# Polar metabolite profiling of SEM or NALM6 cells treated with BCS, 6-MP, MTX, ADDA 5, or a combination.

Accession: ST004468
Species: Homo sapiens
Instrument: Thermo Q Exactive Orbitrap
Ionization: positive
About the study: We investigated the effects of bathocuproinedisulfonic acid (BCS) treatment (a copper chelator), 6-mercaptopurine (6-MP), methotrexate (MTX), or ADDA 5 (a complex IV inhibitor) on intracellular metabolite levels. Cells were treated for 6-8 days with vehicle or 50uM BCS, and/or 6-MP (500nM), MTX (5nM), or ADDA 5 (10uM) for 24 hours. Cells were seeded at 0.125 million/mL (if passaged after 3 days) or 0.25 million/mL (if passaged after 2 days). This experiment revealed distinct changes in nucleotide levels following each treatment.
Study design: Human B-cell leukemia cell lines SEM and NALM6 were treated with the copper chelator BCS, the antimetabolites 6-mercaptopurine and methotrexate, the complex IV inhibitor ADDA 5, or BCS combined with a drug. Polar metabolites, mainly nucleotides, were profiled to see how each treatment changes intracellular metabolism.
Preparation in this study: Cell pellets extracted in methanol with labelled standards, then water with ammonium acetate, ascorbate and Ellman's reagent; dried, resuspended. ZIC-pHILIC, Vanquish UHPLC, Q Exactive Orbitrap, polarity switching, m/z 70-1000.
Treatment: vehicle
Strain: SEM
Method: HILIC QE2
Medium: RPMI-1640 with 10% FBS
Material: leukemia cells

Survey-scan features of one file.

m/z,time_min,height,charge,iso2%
111.081,4.95,4.4e5,-,-
118.065,4.95,2.6e5,-,-
152.108,4.95,1.5e5,-,-
270.102,4.95,1.3e5,-,-
228.232,4.95,1.1e5,-,-
271.038,4.95,9.5e4,-,-
99.068,5.00,2.4e5,-,-
126.087,5.00,1.6e5,-,-
168.066,5.03,1.1e6,-,-
183.076,5.03,4.3e5,-,-
124.094,5.03,3.6e5,-,-
544.033,5.03,1.6e5,-,-
86.073,5.03,1.3e5,-,-
294.054,5.05,4.3e5,-,-
504.028,5.05,2.7e5,-,-
150.055,5.05,2.1e5,-,-
221.103,5.05,2.1e5,-,-
241.119,5.05,2.0e5,-,-
308.069,5.05,1.8e5,-,-
160.087,5.05,1.6e5,-,-
125.107,5.05,1.5e5,-,-
230.103,5.05,1.5e5,-,-
190.097,5.05,1.4e5,-,-
248.114,5.05,1.4e5,-,-
157.108,5.05,1.3e5,-,-
447.042,5.05,1.3e5,-,-
110.060,5.05,1.2e5,-,-
336.076,5.05,1.1e5,-,-
103.039,5.05,1.1e5,-,-
103.054,5.05,1.1e5,-,-
216.087,5.07,2.4e5,-,-
187.071,5.07,1.3e5,-,-
169.108,5.10,6.5e5,-,-
205.108,5.10,3.4e5,-,-
114.103,5.10,2.1e5,-,-
101.107,5.10,2.0e5,-,-
135.080,5.10,1.9e5,-,-
217.108,5.10,1.8e5,-,-
98.060,5.10,1.6e5,-,-
181.072,5.10,1.5e5,-,-
335.080,5.10,1.3e5,-,-
102.066,5.12,4.7e5,-,-
139.123,5.12,1.7e5,-,-
194.092,5.12,1.5e5,-,-
210.135,5.12,1.2e5,-,-
124.082,5.15,8.0e5,-,-
413.982,5.15,5.8e5,-,-
173.038,5.15,1.2e5,-,-
124.083,5.17,9.1e5,-,-
138.055,5.17,4.7e5,-,-
124.123,5.17,2.1e5,-,-
418.007,5.17,1.4e5,-,-
169.069,5.17,1.1e5,-,-
454.017,5.17,1.0e5,-,-
163.050,5.17,9.2e4,-,-
202.071,5.19,1.0e6,1,-
99.079,5.19,9.3e5,-,-
157.061,5.19,6.2e5,-,-
124.096,5.19,2.2e5,-,-
179.027,5.19,1.8e5,-,-
98.068,5.19,1.3e5,-,-
82.048,5.19,1.0e5,-,-
124.100,5.22,1.4e5,-,-
813.974,5.24,2.4e5,-,-
182.045,5.24,1.3e5,-,-
90.108,5.24,1.2e5,-,-
89.997,5.27,4.0e5,-,-
248.076,5.27,1.0e5,-,-
414.043,5.29,1.6e5,-,-
378.075,5.29,1.1e5,-,-
286.092,5.29,1.1e5,-,-
198.185,5.29,9.1e4,-,-
155.081,5.32,1.0e6,-,-
413.968,5.32,2.2e5,-,-
101.107,5.32,1.5e5,-,-
124.083,5.34,9.5e5,-,-
154.117,5.34,1.2e5,-,-
150.086,5.34,1.0e5,-,-
70.065,5.34,1.0e5,-,-
124.082,5.36,9.9e5,-,-
452.021,5.36,8.4e5,1,-
111.066,5.36,7.9e5,-,-
99.068,5.36,2.9e5,-,-
209.056,5.36,2.3e5,-,-
298.049,5.36,2.1e5,-,-
455.032,5.36,2.0e5,-,-
437.021,5.36,1.8e5,-,-
124.102,5.36,1.7e5,-,-
127.106,5.36,1.4e5,-,-
329.004,5.36,1.1e5,-,-
327.008,5.36,9.4e4,-,-
206.066,5.39,1.6e5,-,-
130.159,5.41,6.8e5,-,-
204.087,5.41,5.8e5,-,-
102.066,5.41,4.9e5,-,-
145.097,5.41,3.9e5,-,-
200.176,5.41,2.7e5,-,-
188.055,5.41,2.6e5,-,-
100.051,5.41,2.5e5,-,-
186.095,5.41,2.1e5,-,-
786.599,5.41,1.4e5,-,-
169.061,5.41,1.3e5,-,-
459.975,5.41,1.1e5,-,-
138.122,5.41,1.0e5,-,-
395.994,5.44,2.4e5,-,-
113.107,5.44,1.0e5,-,-
528.074,5.44,9.2e4,-,-
379.972,5.48,5.6e5,-,-
494.043,5.48,2.3e5,-,-
227.048,5.48,1.5e5,-,-
102.128,5.48,1.5e5,-,-
792.969,5.51,3.3e5,-,-
520.059,5.51,2.3e5,-,-
99.068,5.51,2.2e5,-,-
495.027,5.51,1.4e5,-,-
519.046,5.51,1.1e5,-,-
211.071,5.53,2.1e5,-,-
377.984,5.53,1.6e5,-,-
193.109,5.56,1.0e6,-,-
367.005,5.56,9.4e5,-,-
152.082,5.56,9.3e5,-,-
127.087,5.56,9.1e5,-,-
225.069,5.56,8.7e5,-,-
294.054,5.56,8.4e5,-,-
267.043,5.56,8.4e5,-,-
438.042,5.56,7.9e5,-,-
164.082,5.56,7.6e5,-,-
191.093,5.56,7.0e5,-,-
170.092,5.56,6.3e5,-,-
168.113,5.56,6.2e5,-,-
466.037,5.56,5.9e5,-,-
205.108,5.56,5.8e5,-,-
206.103,5.56,5.5e5,-,-
173.082,5.56,5.3e5,-,-
232.119,5.56,4.9e5,-,-
139.087,5.56,4.9e5,-,-
207.124,5.56,4.8e5,-,-
467.032,5.56,4.7e5,-,-
208.119,5.56,4.7e5,-,-
181.991,5.56,4.7e5,-,-
182.092,5.56,4.6e5,-,-
218.104,5.56,4.5e5,-,-
216.124,5.56,4.4e5,-,-
504.027,5.56,4.4e5,-,-
189.113,5.56,4.2e5,-,-
392.073,5.56,4.2e5,-,-
178.098,5.56,4.2e5,-,-
348.994,5.56,4.1e5,-,-
409.016,5.56,4.0e5,-,-
295.049,5.56,4.0e5,-,-
168.077,5.56,4.0e5,-,-
308.069,5.56,3.9e5,-,-
150.066,5.56,3.9e5,-,-
187.098,5.56,3.8e5,-,-
214.109,5.56,3.7e5,-,-
104.071,5.56,3.7e5,-,-
474.053,5.56,3.6e5,-,-
491.032,5.56,3.5e5,-,-
195.088,5.56,3.4e5,-,-
259.130,5.56,3.3e5,-,-
217.119,5.56,3.3e5,-,-
319.049,5.56,3.3e5,-,-
180.113,5.56,3.2e5,-,-
335.080,5.56,3.2e5,-,-
306.054,5.56,3.2e5,-,-
196.108,5.56,3.2e5,-,-
380.964,5.56,3.2e5,-,-
269.059,5.56,3.1e5,-,-
334.060,5.56,3.0e5,-,-
223.119,5.56,3.0e5,-,-
447.042,5.56,3.0e5,-,-
408.068,5.56,3.0e5,-,-
282.054,5.56,2.9e5,-,-
203.093,5.56,2.9e5,-,-
162.103,5.56,2.9e5,-,-
424.062,5.56,2.9e5,-,-
477.016,5.56,2.8e5,-,-
266.023,5.56,2.8e5,-,-
177.077,5.56,2.8e5,-,-
448.027,5.56,2.8e5,-,-
450.042,5.56,2.8e5,-,-
321.064,5.56,2.7e5,-,-
363.046,5.56,2.7e5,-,-
493.048,5.56,2.6e5,-,-
270.054,5.56,2.6e5,-,-
176.082,5.56,2.5e5,-,-
236.114,5.56,2.4e5,-,-
221.103,5.56,2.4e5,-,-
230.103,5.56,2.4e5,-,-
217.108,5.56,2.4e5,-,-
180.077,5.56,2.4e5,-,-
279.043,5.56,2.4e5,-,-
152.093,5.56,2.4e5,-,-
307.049,5.56,2.3e5,-,-
222.135,5.56,2.3e5,-,-
244.119,5.56,2.3e5,-,-
201.113,5.56,2.2e5,-,-
337.059,5.56,2.2e5,-,-
219.124,5.56,2.2e5,-,-
393.020,5.56,2.2e5,-,-
246.135,5.56,2.2e5,-,-
228.124,5.56,2.2e5,-,-
248.114,5.56,2.1e5,-,-
453.016,5.56,2.0e5,-,-
159.076,5.56,2.0e5,-,-
333.065,5.56,2.0e5,-,-
280.038,5.56,1.9e5,-,-
190.098,5.56,1.8e5,-,-
238.130,5.56,1.8e5,-,-
146.071,5.56,1.8e5,-,-
191.129,5.56,1.8e5,-,-
157.097,5.56,1.8e5,-,-
207.088,5.56,1.8e5,-,-
167.154,5.56,1.7e5,-,-
480.035,5.56,1.7e5,-,-
227.104,5.56,1.7e5,-,-
360.075,5.56,1.6e5,-,-
181.072,5.56,1.6e5,-,-
336.076,5.56,1.4e5,-,-
160.087,5.56,1.4e5,-,-
133.076,5.56,1.2e5,-,-
91.107,5.56,1.2e5,-,-
128.071,5.56,1.1e5,-,-
204.123,5.58,9.6e5,-,-
304.051,5.58,2.4e5,-,-
581.009,5.58,1.3e5,-,-
247.092,5.63,1.4e5,-,-
479.032,5.68,1.0e6,-,-
242.031,5.68,5.7e5,-,-
243.023,5.68,2.6e5,-,-
396.979,5.68,2.2e5,-,-
267.097,5.68,1.2e5,-,-
812.977,5.70,6.2e5,-,-
276.071,5.70,4.3e5,-,-
285.108,5.70,2.9e5,-,-
362.973,5.70,2.1e5,-,-
417.996,5.70,1.9e5,-,-
266.088,5.70,1.6e5,-,-
103.500,5.70,1.3e5,-,-
506.043,5.70,9.5e4,-,-
124.083,5.73,1.1e6,-,-
287.015,5.73,4.3e5,-,-
380.984,5.73,2.0e5,-,-
199.983,5.73,1.7e5,-,-
433.330,5.73,1.1e5,-,-
353.116,5.75,1.2e6,1,-
398.976,5.75,3.4e5,-,-
174.076,5.75,2.7e5,-,-
309.126,5.75,1.9e5,-,-
406.015,5.75,1.7e5,-,-
257.048,5.75,1.6e5,-,-
431.093,5.77,7.2e5,-,-
332.097,5.77,1.3e5,-,-
241.081,5.77,1.2e5,-,-
343.113,5.77,1.2e5,-,-
293.041,5.77,1.2e5,-,-
215.066,5.80,4.8e5,-,-
361.123,5.80,1.9e5,-,-
124.072,5.80,1.7e5,-,-
197.056,5.80,1.5e5,-,-
269.076,5.80,1.4e5,-,-
159.048,5.80,1.4e5,-,-
124.097,5.80,1.3e5,-,-
385.087,5.80,1.0e5,-,-
271.038,5.82,9.7e5,1,18
144.982,5.82,7.6e5,-,-
245.076,5.82,4.0e5,-,-
146.980,5.82,3.3e5,-,-
171.076,5.82,3.1e5,-,-
243.097,5.82,2.5e5,-,-
140.034,5.82,2.4e5,-,-
286.091,5.82,1.9e5,-,-
304.066,5.82,1.8e5,-,-
172.060,5.82,1.6e5,-,-
377.166,5.82,1.4e5,-,-
526.022,5.82,1.2e5,-,-
387.102,5.82,1.2e5,-,-
417.103,5.85,2.5e5,-,-
242.067,5.85,1.9e5,-,-
260.076,5.85,1.6e5,-,-
306.081,5.85,1.4e5,-,-
286.055,5.85,1.4e5,-,-
169.061,5.85,1.3e5,-,-
135.080,5.87,1.8e5,-,-
91.107,5.87,1.7e5,-,-
165.996,5.87,1.3e5,-,-
335.015,5.89,7.5e5,-,-
138.116,5.89,5.2e5,-,-
184.006,5.89,4.5e5,-,-
352.018,5.89,4.2e5,-,-
144.077,5.89,3.7e5,-,-
382.999,5.89,3.2e5,-,-
150.001,5.89,3.0e5,-,-
346.978,5.89,2.6e5,-,-
350.002,5.89,2.5e5,-,-
153.042,5.89,2.4e5,-,-
561.073,5.89,2.2e5,-,-
353.006,5.89,2.0e5,-,-
122.006,5.89,1.9e5,-,-
219.135,5.89,1.9e5,-,-
399.103,5.89,1.9e5,-,-
320.999,5.89,1.8e5,-,-
302.989,5.89,1.7e5,-,-
191.027,5.89,1.6e5,-,-
179.081,5.89,1.3e5,-,-
89.060,5.89,1.2e5,-,-
163.050,5.89,1.1e5,-,-
87.055,5.92,8.1e5,-,-
111.066,5.92,6.7e5,-,-
112.051,5.92,6.2e5,-,-
100.087,5.92,4.2e5,-,-
99.068,5.92,3.3e5,-,-
108.044,5.92,1.9e5,-,-
80.049,5.92,1.4e5,-,-
97.040,5.92,1.2e5,-,-
290.087,5.92,1.1e5,-,-
226.017,5.94,2.9e5,-,-
297.064,5.94,2.7e5,-,-
354.987,5.94,2.5e5,-,-
110.060,5.94,1.4e5,-,-
102.091,5.94,1.3e5,-,-
264.079,5.97,2.5e5,-,-
191.164,5.97,1.6e5,-,-
467.068,5.97,1.4e5,-,-
82.048,5.97,1.3e5,-,-
329.004,5.97,1.1e5,-,-
158.118,5.97,1.1e5,-,-
290.240,5.97,9.4e4,-,-
760.583,5.99,5.0e5,-,-
283.038,5.99,4.9e5,-,-
162.076,5.99,2.7e5,-,-
434.935,5.99,2.3e5,-,-
786.598,5.99,1.6e5,-,-
186.095,5.99,1.6e5,-,-
421.334,5.99,1.2e5,-,-
300.064,5.99,1.2e5,-,-
362.080,5.99,1.1e5,-,-
124.051,6.02,5.7e5,-,-
130.061,6.02,2.6e5,-,-
98.068,6.02,2.4e5,-,-
82.065,6.02,1.4e5,-,-
124.063,6.02,1.2e5,-,-
209.092,6.02,1.1e5,-,-
287.069,6.02,1.0e5,-,-
253.081,6.04,6.5e5,-,-
225.087,6.04,4.7e5,-,-
227.103,6.04,1.7e5,-,-
380.167,6.04,1.2e5,-,-
365.091,6.04,1.0e5,-,-
277.103,6.06,2.2e5,-,-
135.081,6.06,1.8e5,-,-
101.035,6.11,8.5e5,-,-
115.087,6.11,7.5e5,-,-
76.039,6.11,7.5e5,-,-
82.053,6.11,6.3e5,-,-
123.067,6.11,5.8e5,-,-
115.050,6.11,5.6e5,-,-
169.108,6.11,5.3e5,-,-
192.124,6.11,5.3e5,-,-
109.076,6.11,5.1e5,-,-
86.084,6.11,4.7e5,-,-
158.093,6.11,4.7e5,-,-
197.103,6.11,4.5e5,-,-
107.060,6.11,4.0e5,-,-
167.129,6.11,4.0e5,-,-
194.104,6.11,3.7e5,-,-
116.082,6.11,3.6e5,-,-
199.119,6.11,3.4e5,-,-
89.071,6.11,3.4e5,-,-
72.068,6.11,3.3e5,-,-
127.098,6.11,3.2e5,-,-
182.092,6.11,2.9e5,-,-
194.140,6.11,2.9e5,-,-
218.103,6.11,2.6e5,-,-
180.124,6.11,2.3e5,-,-
152.101,6.11,2.2e5,-,-
152.034,6.11,2.0e5,-,-
144.113,6.11,1.9e5,-,-
154.061,6.11,1.7e5,-,-
156.113,6.11,1.7e5,-,-
224.114,6.11,1.7e5,-,-
200.093,6.11,1.6e5,-,-
216.124,6.11,1.6e5,-,-
169.072,6.11,1.6e5,-,-
71.060,6.11,1.3e5,-,-
223.119,6.11,1.3e5,-,-
250.129,6.11,1.2e5,-,-
163.112,6.11,1.1e5,-,-
191.066,6.11,9.6e4,-,-
139.074,6.14,1.1e6,-,-
128.082,6.14,7.1e5,-,-
130.098,6.14,6.1e5,-,-
96.056,6.14,4.1e5,-,-
96.068,6.14,3.1e5,-,-
173.056,6.14,2.2e5,-,-
179.129,6.14,2.1e5,-,-
86.073,6.14,2.1e5,-,-
206.140,6.14,1.9e5,-,-
152.118,6.14,1.9e5,-,-
114.102,6.14,1.9e5,-,-
